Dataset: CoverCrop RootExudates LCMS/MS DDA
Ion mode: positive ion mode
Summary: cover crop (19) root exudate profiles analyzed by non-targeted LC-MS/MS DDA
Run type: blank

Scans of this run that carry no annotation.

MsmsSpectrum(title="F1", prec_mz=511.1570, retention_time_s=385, data={203.0838: 9, 247.0703: 100, 248.0718: 8, 265.1149: 5, 287.1032: 27})

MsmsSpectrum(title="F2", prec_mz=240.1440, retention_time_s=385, data={91.0546: 12, 158.0923: 13, 159.0298: 47, 170.0982: 14, 171.1169: 17, 182.0931: 34, 182.1041: 28, 185.1190: 21, 185.1283: 11, 196.1176: 19, 197.1135: 18, 197.1236: 13, 199.1351: 12, 210.1292: 41, 210.1398: 20, 211.1319: 54, 224.1478: 63, 225.1555: 100})

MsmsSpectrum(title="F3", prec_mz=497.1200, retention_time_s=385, data={111.0529: 3, 121.0371: 4, 149.0233: 63, 193.0468: 10, 193.0577: 6, 207.0652: 25, 247.0615: 4, 251.0922: 100, 252.0865: 4, 252.0969: 4, 252.1076: 3, 265.1089: 69, 266.1138: 4, 273.0691: 4, 273.0785: 4, 287.0874: 3})

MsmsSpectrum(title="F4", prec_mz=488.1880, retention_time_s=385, data={149.0242: 5, 175.0527: 5, 207.0668: 17, 265.1107: 100, 266.1065: 4, 266.1165: 10})

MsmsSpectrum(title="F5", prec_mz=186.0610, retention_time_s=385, data={77.0409: 37, 93.9743: 7, 115.0524: 15, 116.0645: 25, 117.0727: 23, 118.0669: 100, 128.0589: 14, 128.0702: 7, 130.0660: 19, 142.0778: 8, 143.0770: 68, 145.0847: 9, 157.0892: 9, 157.0972: 37, 158.0601: 9, 158.0978: 20, 159.1012: 8, 167.0740: 7})

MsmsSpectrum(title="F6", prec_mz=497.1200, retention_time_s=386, data={149.0247: 55, 193.0423: 3, 193.0572: 5, 207.0646: 12, 247.0622: 6, 251.0931: 100, 252.0925: 8, 265.1011: 20, 265.1105: 58, 266.1155: 3, 273.0803: 4, 287.0880: 5, 291.0851: 3, 439.1060: 3})

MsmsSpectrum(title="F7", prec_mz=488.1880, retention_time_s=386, data={175.0625: 4, 189.0522: 3, 207.0616: 15, 207.0716: 10, 207.0776: 6, 215.0345: 3, 265.1107: 100, 266.1098: 9, 453.1777: 3, 488.1909: 3})

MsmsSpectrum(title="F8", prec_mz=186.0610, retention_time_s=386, data={91.0575: 17, 115.0541: 28, 118.0634: 60, 118.0697: 29, 127.0568: 9, 128.0633: 14, 129.0700: 13, 141.0693: 9, 142.0673: 11, 143.0739: 100, 143.0801: 36, 144.0850: 13, 145.1078: 9, 156.0804: 9, 157.0866: 20, 158.0957: 24, 171.0989: 8, 171.1087: 9})

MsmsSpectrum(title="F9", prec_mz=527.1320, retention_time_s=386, data={149.0313: 21, 173.1008: 15, 229.0630: 19, 299.1424: 21, 303.0708: 20, 303.0917: 16, 303.2272: 40, 319.1563: 29, 362.2643: 24, 365.1321: 20, 439.2608: 19, 470.1428: 26, 482.2974: 20, 483.7054: 21, 487.2333: 22, 509.2462: 18, 510.2595: 23, 527.1345: 100})

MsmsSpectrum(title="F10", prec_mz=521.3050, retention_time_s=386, data={73.0101: 45, 152.1161: 38, 183.0934: 47, 192.0695: 87, 257.0669: 41, 265.1121: 100, 266.1142: 50, 285.0266: 48, 303.1729: 36, 306.2003: 71, 410.2402: 54, 446.1305: 58, 451.1523: 38, 466.2674: 40, 467.7613: 44, 494.1894: 44, 504.7884: 50, 512.7133: 73})

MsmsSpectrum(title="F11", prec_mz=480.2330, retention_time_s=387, data={97.0648: 38, 149.0235: 67, 178.1410: 70, 197.1191: 36, 207.0692: 97, 211.0990: 40, 235.0845: 38, 242.1083: 45, 256.1537: 91, 257.1289: 41, 265.1118: 42, 278.1735: 67, 306.1186: 51, 382.3100: 60, 389.2139: 34, 408.2523: 33, 463.2709: 100, 472.8199: 38})

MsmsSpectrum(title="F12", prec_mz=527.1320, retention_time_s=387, data={144.0899: 44, 215.0573: 48, 251.0934: 100, 263.0384: 69, 265.1056: 53, 273.1140: 45, 289.1511: 39, 303.0734: 57, 304.0822: 66, 328.1285: 44, 330.1719: 45, 362.2508: 60, 390.6644: 77, 428.1709: 38, 461.7847: 37, 470.1184: 54, 486.3042: 38, 518.2853: 52})

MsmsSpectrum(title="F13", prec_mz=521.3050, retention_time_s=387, data={130.0678: 58, 214.0699: 58, 223.0655: 42, 242.0949: 43, 265.1063: 51, 267.1107: 66, 271.0385: 45, 325.1095: 71, 327.2369: 77, 371.1269: 40, 379.1716: 44, 385.1815: 42, 431.2827: 100, 440.2171: 40, 442.3585: 47, 459.3122: 42, 494.2191: 87, 503.3020: 40})

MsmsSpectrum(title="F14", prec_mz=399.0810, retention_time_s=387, data={149.0238: 28, 189.0568: 18, 193.0495: 31, 297.0417: 38, 298.0455: 3, 341.0653: 100, 342.0691: 11})

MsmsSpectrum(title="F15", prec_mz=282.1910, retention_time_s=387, data={100.0401: 26, 100.0477: 17, 101.0418: 10, 112.9905: 6, 119.0860: 11, 131.0830: 7, 140.1133: 6, 182.1200: 18, 183.1220: 28, 185.1082: 100, 186.1070: 18, 186.1164: 41, 186.1265: 6, 187.1260: 8, 239.1348: 6, 264.1760: 7, 268.1910: 12, 268.2029: 29})

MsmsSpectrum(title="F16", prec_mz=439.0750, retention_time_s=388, data={112.1132: 22, 113.0786: 32, 123.1184: 19, 149.0284: 28, 188.0883: 22, 193.0513: 100, 215.0332: 52, 225.0751: 19, 251.0918: 37, 252.2284: 21, 321.1983: 28, 321.2246: 53, 326.2284: 33, 328.1474: 21, 393.2087: 22, 399.2212: 26, 404.3024: 21, 420.2206: 21})

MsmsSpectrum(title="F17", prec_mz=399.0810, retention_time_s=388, data={149.0199: 8, 149.0275: 15, 189.0575: 23, 193.0514: 30, 233.0774: 5, 297.0345: 19, 297.0473: 16, 341.0679: 100, 342.0693: 10})

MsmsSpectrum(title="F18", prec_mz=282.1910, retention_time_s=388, data={82.0328: 6, 100.0382: 65, 100.0446: 29, 101.0415: 15, 101.0507: 8, 182.1200: 30, 183.1194: 27, 183.1319: 13, 185.1072: 100, 186.1147: 31, 186.1244: 16, 195.1131: 5, 201.1470: 12, 212.1562: 6, 226.1645: 6, 268.1861: 17, 268.2005: 20, 282.1884: 9})

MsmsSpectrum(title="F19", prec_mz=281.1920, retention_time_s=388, data={72.0444: 4, 82.0341: 4, 83.0845: 5, 100.0394: 100, 182.1185: 60, 183.1215: 3})

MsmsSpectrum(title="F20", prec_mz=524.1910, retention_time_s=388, data={217.0925: 16, 232.0682: 65, 232.0807: 46, 247.0721: 60, 260.9590: 15, 261.0854: 100, 286.1183: 59, 286.1329: 21, 287.1022: 38, 287.1209: 14, 315.1317: 89, 315.1487: 17, 316.1416: 11, 328.1961: 10, 438.2058: 10, 444.2354: 10, 450.2202: 10, 506.2910: 10})

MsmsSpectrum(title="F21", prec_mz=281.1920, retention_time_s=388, data={72.0468: 5, 83.0874: 6, 100.0398: 100, 182.1185: 57})

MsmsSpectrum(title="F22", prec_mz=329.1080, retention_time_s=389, data={93.0709: 32, 139.9942: 64, 141.0739: 38, 145.0641: 66, 178.1059: 50, 185.0609: 91, 196.1096: 32, 206.9886: 100, 208.1502: 41, 224.1573: 45, 227.0934: 57, 248.1673: 73, 260.9314: 58, 267.1312: 34, 270.1927: 32, 273.1391: 38, 280.1749: 54, 287.0877: 62})

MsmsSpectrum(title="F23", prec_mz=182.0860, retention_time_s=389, data={72.0505: 13, 91.0505: 8, 97.9717: 14, 100.9568: 9, 100.9623: 11, 115.0547: 5, 115.0604: 9, 128.0628: 7, 141.0737: 9, 142.0818: 11, 152.0636: 8, 153.0730: 100, 154.0717: 8, 155.0865: 32, 167.0711: 6, 167.0801: 27, 167.0908: 10, 168.0961: 6})

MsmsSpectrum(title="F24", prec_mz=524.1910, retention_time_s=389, data={188.0788: 7, 217.0950: 7, 217.1095: 15, 232.0699: 100, 233.0789: 6, 247.0659: 17, 247.0773: 19, 261.0838: 79, 265.1055: 11, 286.1172: 71, 287.1013: 20, 301.1178: 18, 301.1349: 14, 315.1265: 17, 315.1385: 42, 316.1326: 9, 351.1674: 6, 507.1858: 6})

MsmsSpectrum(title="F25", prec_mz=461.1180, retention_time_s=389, data={207.0662: 22, 265.1078: 100, 266.1144: 13})

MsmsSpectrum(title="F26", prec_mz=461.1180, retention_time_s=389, data={149.0236: 4, 207.0662: 21, 265.1073: 100, 266.1128: 11})

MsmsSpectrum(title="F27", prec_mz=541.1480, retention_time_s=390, data={129.0538: 4, 149.0250: 26, 161.0628: 3, 189.0565: 5, 207.0644: 18, 207.0763: 7, 265.1072: 100, 266.1120: 13, 277.0687: 15, 295.1229: 25, 296.1225: 6, 317.0979: 3, 348.1417: 3, 421.1245: 7, 483.1305: 4})

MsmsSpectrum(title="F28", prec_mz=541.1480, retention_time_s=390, data={149.0238: 24, 189.0567: 5, 207.0682: 21, 229.0525: 6, 265.1077: 100, 266.1100: 11, 277.0717: 11, 295.1169: 31, 295.1353: 6, 317.0936: 3, 317.1112: 4, 335.1107: 5})

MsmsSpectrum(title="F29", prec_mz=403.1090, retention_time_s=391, data={91.0596: 34, 112.1133: 52, 114.0566: 34, 132.0877: 41, 149.0144: 39, 149.0227: 100, 157.0700: 62, 164.1156: 47, 207.0641: 70, 229.0592: 57, 231.0248: 54, 262.1502: 45, 266.2885: 41, 287.1380: 34, 301.9778: 40, 359.2328: 88, 368.1653: 44, 386.2165: 42})

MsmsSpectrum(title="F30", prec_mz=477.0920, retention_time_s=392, data={81.0355: 48, 126.0576: 52, 179.0996: 48, 207.0748: 91, 210.1030: 48, 213.0053: 100, 265.1023: 49, 290.1031: 69, 332.2014: 57, 341.0143: 83, 349.1199: 66, 378.2664: 50, 381.1727: 57, 423.1319: 52, 433.2308: 73, 437.2130: 49, 443.2440: 73, 459.2320: 67})

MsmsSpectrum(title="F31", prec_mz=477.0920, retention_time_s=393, data={93.0359: 49, 100.1141: 48, 179.0762: 44, 212.9961: 56, 215.1360: 67, 220.0734: 56, 233.0508: 53, 253.1089: 100, 349.1140: 54, 377.2835: 61, 379.1864: 64, 392.1910: 50, 417.2297: 49, 428.2327: 58, 434.2953: 44, 441.2379: 44, 459.1287: 53, 459.2405: 52})

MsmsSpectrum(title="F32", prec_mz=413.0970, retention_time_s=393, data={121.0273: 4, 149.0232: 100, 150.0251: 8, 207.0650: 30, 297.0468: 6, 373.1434: 28})

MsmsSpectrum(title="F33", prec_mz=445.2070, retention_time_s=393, data={100.1133: 22, 100.1200: 24, 207.0714: 47, 221.1002: 8, 232.9789: 8, 251.0898: 10, 253.1130: 9, 265.0957: 19, 265.1079: 100, 266.1112: 20, 346.1291: 10, 365.2866: 14, 397.2929: 8, 416.2198: 7, 416.2312: 12, 427.3129: 7, 428.1918: 7, 441.3976: 9})

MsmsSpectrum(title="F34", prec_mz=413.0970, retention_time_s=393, data={121.0326: 4, 149.0248: 100, 150.0274: 6, 185.1406: 3, 189.0563: 13, 189.1341: 4, 207.0635: 37, 208.0694: 5, 222.1480: 5, 297.0347: 3, 297.0512: 9, 322.1560: 3, 323.1452: 4, 355.0821: 4, 373.1473: 42, 373.2075: 3, 373.2244: 6, 399.0999: 5})

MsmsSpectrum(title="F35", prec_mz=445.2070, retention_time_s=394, data={100.1134: 40, 109.0808: 7, 119.0885: 7, 121.0337: 7, 149.0214: 9, 207.0686: 21, 215.0722: 9, 237.1153: 8, 265.1083: 100, 266.1036: 7, 266.1128: 27, 266.1801: 23, 318.1376: 11, 346.1245: 7, 364.2494: 7, 365.1079: 7, 365.2953: 10, 366.2645: 7})

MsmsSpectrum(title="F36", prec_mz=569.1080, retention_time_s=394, data={149.0224: 6, 149.0315: 5, 171.0055: 9, 207.0614: 8, 207.0720: 19, 229.0480: 100, 230.0540: 10, 335.0406: 3, 363.0685: 5, 395.0522: 5, 395.0742: 21, 403.0960: 6, 453.1012: 8, 453.1159: 27, 453.1370: 4, 454.1252: 10, 479.1291: 3, 480.1327: 3})

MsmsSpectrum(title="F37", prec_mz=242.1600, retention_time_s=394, data={121.1000: 5, 146.0599: 4, 148.0258: 9, 171.1028: 8, 182.0982: 8, 184.1126: 16, 185.1146: 15, 185.1237: 49, 186.1324: 4, 198.1287: 14, 198.1369: 4, 199.1370: 100, 200.1306: 4, 200.1430: 14, 212.1427: 11, 213.1528: 8, 224.1443: 10, 226.1698: 6})

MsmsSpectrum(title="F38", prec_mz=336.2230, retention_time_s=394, data={129.8822: 5, 179.1273: 6, 209.0945: 13, 221.1127: 12, 233.1338: 6, 233.1502: 5, 238.1858: 7, 253.9374: 6, 262.2231: 22, 266.1333: 10, 279.1602: 8, 281.1096: 6, 290.2118: 100, 290.2287: 26, 291.2185: 23, 308.2151: 5, 308.2262: 12, 318.2059: 8})

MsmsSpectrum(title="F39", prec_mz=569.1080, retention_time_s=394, data={149.0200: 7, 171.0098: 11, 207.0692: 23, 208.0748: 6, 229.0498: 100, 230.0509: 5, 268.7240: 3, 345.1459: 6, 363.0864: 5, 395.0752: 5, 403.1018: 10, 404.1015: 4, 453.1152: 34, 454.1218: 4})

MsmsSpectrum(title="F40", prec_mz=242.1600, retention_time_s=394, data={104.0516: 4, 148.0236: 17, 149.0253: 7, 159.1010: 4, 171.1002: 7, 171.1077: 10, 182.0968: 6, 184.1117: 12, 185.1222: 74, 186.1243: 20, 198.1290: 20, 199.1343: 100, 199.1423: 44, 200.1441: 26, 212.1434: 16, 212.1535: 8, 213.1555: 22, 224.1507: 4})

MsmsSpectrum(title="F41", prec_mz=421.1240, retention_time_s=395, data={87.0459: 3, 129.0557: 4, 133.0256: 4, 149.0237: 100, 150.0253: 5, 157.0502: 5, 189.0551: 63, 190.0600: 4, 191.0705: 6, 207.0659: 71, 208.0699: 6, 247.0964: 24, 248.1003: 3, 265.1085: 4, 277.0716: 90, 278.0754: 7, 335.1080: 4, 335.1229: 5})

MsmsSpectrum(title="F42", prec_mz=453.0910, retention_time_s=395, data={149.0244: 44, 171.0081: 8, 189.0573: 8, 207.0662: 100, 208.0684: 8, 229.0481: 75, 230.0516: 4, 265.1085: 96, 266.1089: 5, 266.1248: 3, 305.0948: 5, 305.1070: 13})

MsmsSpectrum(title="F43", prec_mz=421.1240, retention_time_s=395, data={87.0453: 3, 127.0415: 4, 133.0296: 6, 149.0232: 100, 150.0269: 4, 157.0469: 4, 189.0547: 72, 190.0593: 5, 191.0724: 8, 207.0662: 80, 208.0726: 4, 215.0921: 3, 247.0971: 33, 277.0713: 100, 278.0780: 12, 335.1130: 14, 336.1223: 3})

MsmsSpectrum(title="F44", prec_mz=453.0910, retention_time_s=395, data={149.0224: 22, 149.0323: 4, 171.0058: 6, 189.0547: 4, 207.0658: 86, 208.0711: 7, 229.0469: 38, 265.1082: 100, 266.1136: 12, 305.1025: 21, 306.1070: 4})

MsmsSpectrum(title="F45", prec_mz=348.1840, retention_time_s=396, data={123.1013: 33, 129.0762: 33, 141.0731: 37, 143.0913: 30, 157.1037: 35, 162.0948: 40, 193.0535: 54, 220.8769: 30, 221.0887: 100, 228.1054: 41, 245.1071: 33, 261.1670: 32, 262.0905: 32, 285.1837: 49, 289.1733: 30, 291.1610: 63, 292.1685: 29, 334.1111: 31})

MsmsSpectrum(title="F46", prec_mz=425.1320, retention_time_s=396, data={142.1599: 31, 153.1385: 25, 171.0032: 24, 178.1285: 24, 189.0749: 31, 207.0653: 52, 219.1013: 100, 239.1088: 29, 247.0587: 44, 269.1361: 27, 287.1953: 25, 287.2226: 27, 295.1645: 35, 321.1888: 38, 335.2198: 26, 367.1195: 72, 368.1246: 31, 408.2595: 32})

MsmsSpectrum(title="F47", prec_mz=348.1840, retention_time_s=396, data={100.1092: 38, 122.0779: 49, 153.0980: 39, 171.1138: 63, 175.0455: 57, 191.0784: 46, 222.0533: 41, 235.0979: 46, 249.0897: 49, 263.1684: 49, 266.1765: 68, 267.0970: 59, 267.1146: 45, 267.1825: 84, 305.0771: 48, 307.1195: 65, 312.2546: 58, 331.1905: 100})

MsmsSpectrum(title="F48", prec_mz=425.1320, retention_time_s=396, data={117.0662: 28, 138.0529: 25, 149.0310: 22, 174.0052: 22, 178.1350: 30, 183.1044: 28, 219.0987: 55, 219.1081: 81, 247.0525: 31, 265.1136: 28, 293.9221: 30, 343.2016: 30, 364.2372: 22, 365.2129: 26, 367.1146: 100, 367.1288: 69, 390.2755: 28, 395.3312: 23})

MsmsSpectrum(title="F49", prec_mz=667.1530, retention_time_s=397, data={166.0898: 11, 200.1978: 79, 200.2086: 13, 207.0724: 26, 265.0974: 17, 265.1135: 46, 322.2867: 18, 333.0906: 21, 421.1133: 17, 421.1492: 100, 422.1476: 27, 435.1223: 17, 435.1834: 22, 461.1283: 14, 461.1585: 20, 462.1772: 19, 475.1593: 11, 585.1951: 11})

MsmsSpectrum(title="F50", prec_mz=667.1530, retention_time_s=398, data={163.1527: 23, 200.2031: 100, 201.2016: 20, 207.0632: 21, 265.1057: 52, 288.1977: 37, 361.2215: 18, 421.1533: 74, 422.1689: 20, 436.9632: 20, 461.1382: 34, 462.1421: 22, 468.3106: 17, 487.2029: 17, 489.2248: 19, 510.6119: 18, 522.0585: 18, 563.1727: 47})

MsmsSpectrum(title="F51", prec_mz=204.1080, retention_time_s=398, data={77.0416: 5, 79.0542: 32, 82.0209: 9, 83.0830: 3, 105.0350: 100, 106.0406: 5, 122.0561: 15, 122.0635: 22, 164.0692: 8})

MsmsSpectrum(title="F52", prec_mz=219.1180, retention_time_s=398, data={77.0342: 5, 77.0416: 9, 92.0538: 6, 94.0671: 100, 120.0401: 5, 120.0481: 6, 121.0902: 3, 137.0717: 6, 141.0118: 5, 192.0720: 4, 204.0916: 9})

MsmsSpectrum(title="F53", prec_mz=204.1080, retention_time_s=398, data={77.0410: 30, 79.0557: 63, 83.0873: 6, 105.0342: 100, 106.0416: 8, 122.0590: 30, 122.0711: 5, 128.0609: 3, 163.0541: 4, 164.0697: 7, 176.0802: 3, 189.0745: 3})

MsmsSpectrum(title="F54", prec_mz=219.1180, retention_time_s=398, data={77.0334: 6, 77.0394: 23, 78.0418: 5, 92.0483: 7, 93.0559: 3, 94.0656: 100, 95.0639: 4, 95.0718: 8, 110.0608: 3, 120.0432: 7, 137.0717: 14, 141.0098: 3, 159.1197: 3, 177.1532: 3, 201.0501: 6, 213.0878: 4})

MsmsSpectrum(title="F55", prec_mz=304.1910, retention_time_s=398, data={83.0918: 7, 107.0890: 13, 138.0548: 10, 145.1065: 7, 153.0978: 9, 179.0610: 8, 185.1295: 10, 194.1043: 8, 205.1401: 10, 222.1522: 100, 222.1658: 27, 223.1524: 28, 223.1698: 8, 230.1196: 9, 244.0935: 8, 259.2304: 7, 262.1744: 8, 276.1717: 9})

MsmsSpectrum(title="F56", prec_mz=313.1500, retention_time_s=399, data={131.0863: 10, 157.1006: 4, 159.0807: 100, 160.0883: 3, 185.0969: 6, 211.1128: 5, 252.1479: 6, 252.1598: 3})

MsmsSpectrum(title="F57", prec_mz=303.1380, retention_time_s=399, data={91.0572: 18, 93.0335: 15, 107.0939: 36, 131.0867: 30, 148.9710: 14, 149.1404: 16, 159.0868: 13, 160.0419: 12, 174.1391: 12, 177.0600: 12, 211.0683: 28, 221.0918: 18, 221.0999: 12, 221.1640: 20, 222.1522: 100, 259.2568: 15, 268.2051: 11, 285.1584: 24})

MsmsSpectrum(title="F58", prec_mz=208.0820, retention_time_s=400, data={84.9604: 100, 122.0290: 3, 152.0618: 7, 165.0728: 8, 192.0726: 3, 192.0820: 8, 193.0915: 42, 194.0965: 5, 206.0997: 4})

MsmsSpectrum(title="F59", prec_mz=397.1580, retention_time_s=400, data={93.0339: 35, 158.9458: 42, 196.0432: 48, 196.1711: 100, 209.1094: 35, 210.1432: 48, 283.9850: 44, 284.2290: 38, 297.0751: 36, 297.1741: 34, 303.2617: 99, 311.2383: 35, 325.1674: 35, 338.1724: 72, 353.3271: 35, 362.1598: 52, 365.1605: 74, 379.2173: 55})

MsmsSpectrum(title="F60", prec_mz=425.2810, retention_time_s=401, data={59.0494: 67, 59.0534: 28, 117.0895: 81, 117.1005: 73, 139.1087: 22, 197.0358: 28, 214.0359: 28, 220.9728: 100, 237.1157: 21, 251.0984: 78, 252.0424: 37, 293.1274: 23, 307.1804: 28, 343.1826: 21, 345.1078: 27, 345.2050: 25, 411.0736: 32, 425.2868: 44})

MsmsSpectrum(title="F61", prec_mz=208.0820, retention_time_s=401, data={84.9610: 100, 152.0642: 9, 165.0685: 6, 166.0728: 3, 167.0848: 3, 191.0716: 4, 192.0893: 4, 193.0887: 58, 194.0932: 6, 194.1068: 4, 206.0929: 4, 206.1034: 3})

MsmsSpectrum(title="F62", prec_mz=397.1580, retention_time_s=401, data={89.0588: 59, 128.0726: 68, 171.0598: 64, 184.1717: 97, 187.1104: 65, 202.1368: 48, 237.0936: 70, 246.1097: 98, 257.1136: 50, 263.1641: 53, 269.0639: 58, 279.2062: 59, 285.1904: 50, 308.1210: 50, 339.1954: 100, 356.1795: 58, 365.1526: 97, 380.3237: 62})

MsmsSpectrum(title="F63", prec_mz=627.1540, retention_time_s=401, data={171.0062: 3, 207.0660: 17, 229.0483: 100, 230.0509: 5, 265.1120: 16, 413.1276: 50, 436.5310: 5, 584.3378: 3})

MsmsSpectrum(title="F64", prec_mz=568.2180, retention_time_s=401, data={149.0241: 46, 207.0642: 59, 229.0452: 100, 229.0552: 21, 232.0755: 56, 261.0840: 17, 330.1475: 94, 331.1573: 14, 359.1616: 29, 360.1836: 17, 406.2095: 13, 453.1180: 20, 461.1878: 16, 474.6908: 26, 487.1075: 17, 523.2047: 15, 551.2223: 17, 551.3252: 14})

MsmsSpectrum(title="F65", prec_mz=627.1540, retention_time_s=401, data={207.0650: 20, 229.0468: 100, 230.0504: 4, 265.1078: 14, 355.0774: 3, 363.0760: 3, 407.1767: 3, 413.1245: 44, 421.1067: 4})

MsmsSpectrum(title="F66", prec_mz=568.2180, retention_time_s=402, data={112.1144: 8, 179.0378: 7, 207.0691: 38, 229.0470: 100, 230.0466: 8, 232.0627: 8, 232.0719: 10, 330.1465: 21, 359.1673: 17, 392.2478: 10, 395.0687: 10, 413.1253: 33, 413.1479: 9, 413.1912: 11, 435.1104: 26, 443.8564: 10, 453.1206: 29, 523.1235: 10})

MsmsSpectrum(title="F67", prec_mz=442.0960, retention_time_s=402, data={59.0466: 14, 59.0509: 25, 101.1040: 12, 117.0910: 100, 149.0319: 15, 163.1546: 32, 174.9366: 17, 209.0476: 28, 236.9373: 65, 236.9510: 33, 259.1776: 15, 319.0168: 61, 329.1668: 20, 333.1666: 14, 360.2238: 15, 401.1472: 12, 407.3333: 12, 408.2035: 23})

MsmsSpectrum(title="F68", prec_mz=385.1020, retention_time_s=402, data={107.0873: 4, 120.0071: 4, 123.0063: 4, 150.1044: 5, 156.0066: 4, 166.1244: 12, 166.1315: 5, 173.1082: 5, 176.9678: 4, 184.1663: 4, 202.9609: 100, 202.9693: 39, 205.1823: 4, 220.9681: 58, 220.9782: 49, 221.9693: 4, 297.2256: 4, 331.1688: 6})

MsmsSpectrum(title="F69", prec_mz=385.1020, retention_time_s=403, data={95.0918: 7, 101.0677: 10, 147.9888: 6, 159.1199: 6, 159.1299: 16, 161.1407: 10, 166.1198: 21, 166.1291: 26, 202.9615: 100, 202.9702: 36, 203.9717: 8, 220.9722: 93, 220.9866: 20, 254.2288: 9, 268.0679: 6, 303.2101: 8, 317.0922: 9, 321.0359: 10})

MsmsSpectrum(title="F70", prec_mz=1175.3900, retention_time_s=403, data={195.8270: 22, 407.1165: 100, 791.2397: 50, 803.2032: 18, 856.0051: 20, 860.6266: 19, 934.0173: 16, 985.2806: 20, 985.3276: 36, 986.2960: 21, 986.3301: 26, 986.3998: 25, 1005.8870: 19, 1041.2242: 21, 1073.2850: 19, 1127.3390: 17, 1127.8336: 17, 1139.7759: 26})

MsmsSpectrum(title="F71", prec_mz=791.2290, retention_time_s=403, data={407.1129: 100, 408.1148: 5, 791.2375: 38})

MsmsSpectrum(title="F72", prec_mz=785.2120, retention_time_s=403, data={407.1071: 2, 407.1226: 3, 409.1352: 2, 489.2472: 3, 531.2103: 4, 539.0012: 2, 593.3378: 3, 596.1998: 2, 604.9321: 3, 621.0589: 14, 628.2267: 2, 681.0157: 2, 681.8517: 2, 703.1393: 30, 704.1337: 12, 759.4167: 2, 764.4091: 2, 785.2192: 100})

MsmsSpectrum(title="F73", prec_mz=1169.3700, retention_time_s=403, data={385.1278: 8, 599.3278: 9, 771.2336: 12, 780.2526: 10, 791.2255: 80, 791.2508: 100, 791.7322: 30, 791.7704: 11, 792.2170: 19, 980.2916: 28, 980.8046: 16, 981.2792: 14, 1046.4436: 9, 1073.9716: 29, 1117.2583: 17, 1122.6340: 16, 1160.5784: 9, 1169.3800: 88})

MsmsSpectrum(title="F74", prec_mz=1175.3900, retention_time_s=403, data={407.1011: 31, 407.1178: 61, 408.3621: 29, 685.5870: 37, 697.3436: 26, 791.2299: 56, 792.2524: 28, 818.1954: 28, 926.4979: 28, 953.8005: 100, 984.8108: 47, 1019.4299: 31, 1073.2614: 30, 1079.5697: 46, 1089.7784: 28, 1115.1184: 30, 1118.8162: 26, 1125.0920: 29})
